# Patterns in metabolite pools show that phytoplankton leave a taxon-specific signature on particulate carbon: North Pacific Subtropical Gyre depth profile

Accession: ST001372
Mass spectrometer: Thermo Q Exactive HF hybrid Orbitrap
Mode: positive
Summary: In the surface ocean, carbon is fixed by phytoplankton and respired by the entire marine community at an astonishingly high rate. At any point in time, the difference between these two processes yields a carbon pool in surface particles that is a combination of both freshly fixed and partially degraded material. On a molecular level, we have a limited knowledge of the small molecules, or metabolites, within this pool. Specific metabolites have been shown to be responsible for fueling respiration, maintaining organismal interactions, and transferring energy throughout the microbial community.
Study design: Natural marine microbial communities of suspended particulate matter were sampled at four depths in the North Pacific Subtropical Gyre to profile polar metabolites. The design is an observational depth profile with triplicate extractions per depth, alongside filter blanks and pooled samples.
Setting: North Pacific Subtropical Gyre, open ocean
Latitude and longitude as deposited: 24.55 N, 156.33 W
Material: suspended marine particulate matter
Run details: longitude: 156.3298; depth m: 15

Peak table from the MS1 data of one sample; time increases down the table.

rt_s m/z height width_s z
183 111.045 2.9e5 1 -
183 124.040 1.9e5 1 -
183 143.034 1.5e5 1 -
183 129.055 1.3e5 1 -
183 112.076 9.9e4 143 -
183 97.040 6.2e4 154 -
183 110.522 6.1e4 2 -
183 271.227 5.0e4 146 -
185 91.051 9.0e4 146 -
185 110.522 5.5e4 2 -
187 457.113 9.8e4 5 -
187 222.099 1.4e5 4 -
188 109.029 4.0e5 1 -
188 99.045 3.2e5 1 -
188 129.055 2.6e5 1 -
188 115.039 2.2e5 1 -
188 143.034 1.3e5 2 -
188 332.218 7.1e4 5 -
189 141.047 3.1e5 4 -
189 172.108 2.3e5 138 -
189 439.102 1.5e5 5 -
189 145.097 1.4e5 132 -
189 118.050 1.3e5 145 -
190 106.050 1.3e5 142 -
190 146.093 8.5e4 68 -
190 110.522 6.4e4 5 -
190 221.170 7.4e4 6 -
190 183.989 4.5e4 7 -
191 123.056 6.2e5 1 -
191 195.123 5.6e5 1 -
191 143.034 5.6e5 2 -
191 141.055 2.7e5 1 -
191 113.060 2.5e5 1 -
191 447.348 2.5e5 133 1
191 124.040 2.4e5 2 -
191 97.029 2.1e5 1 -
191 151.097 1.9e5 1 -
191 126.055 1.9e5 1 -
191 168.066 1.6e5 3 -
191 95.086 1.3e5 172 -
191 114.055 1.2e5 122 -
191 143.070 1.1e5 1 -
191 249.134 9.4e4 2 -
191 153.055 9.0e4 1 -
191 117.055 8.7e4 2 -
191 125.060 7.6e4 6 -
191 157.086 7.6e4 21 -
191 186.076 7.5e4 3 -
191 112.040 7.1e4 52 -
191 142.050 6.5e4 4 -
191 138.055 6.0e4 4 -
191 144.066 5.8e4 8 -
191 170.081 5.0e4 4 -
191 142.086 4.7e4 65 -
191 174.124 7.8e4 123 -
192 132.085 1.3e5 139 -
193 110.522 6.1e4 2 -
194 216.096 1.4e5 20 -
194 334.140 8.2e4 6 -
195 199.119 5.8e4 140 -
195 346.234 5.5e4 5 -
195 393.153 1.0e5 5 1
195 316.223 7.2e4 5 -
196 302.208 1.2e5 5 -
196 141.066 8.5e4 148 -
197 118.069 5.9e4 18 -
197 214.115 5.0e4 5 -
198 214.064 6.2e4 20 -
198 110.522 6.3e4 3 -
199 156.113 7.2e4 132 -
200 113.024 5.5e5 1 -
200 145.050 4.5e5 1 -
200 109.029 4.4e5 1 -
200 115.039 3.0e5 1 -
200 99.045 2.8e5 1 -
200 129.055 2.6e5 1 -
200 231.116 2.2e5 1 -
200 195.088 1.7e5 228 -
200 128.082 1.6e5 164 -
200 123.044 1.3e5 7 -
200 117.103 7.9e4 153 -
200 259.148 7.2e4 2 -
200 139.087 4.8e4 128 -
200 148.087 4.6e4 99 -
200 182.093 4.4e4 142 -
200 168.113 1.0e5 151 -
200 107.061 7.9e4 163 -
200 158.093 1.9e5 153 -
201 156.077 1.7e5 153 -
201 102.075 8.7e4 158 -
201 157.109 4.8e4 136 -
201 141.051 6.2e5 1 1
201 109.077 4.7e5 169 -
201 125.038 4.6e5 2 -
201 122.072 3.8e5 185 -
201 124.042 3.6e5 2 -
201 100.025 3.0e5 1 -
201 150.103 2.6e5 59 -
201 112.087 2.5e5 160 -
201 202.997 2.0e5 1 -
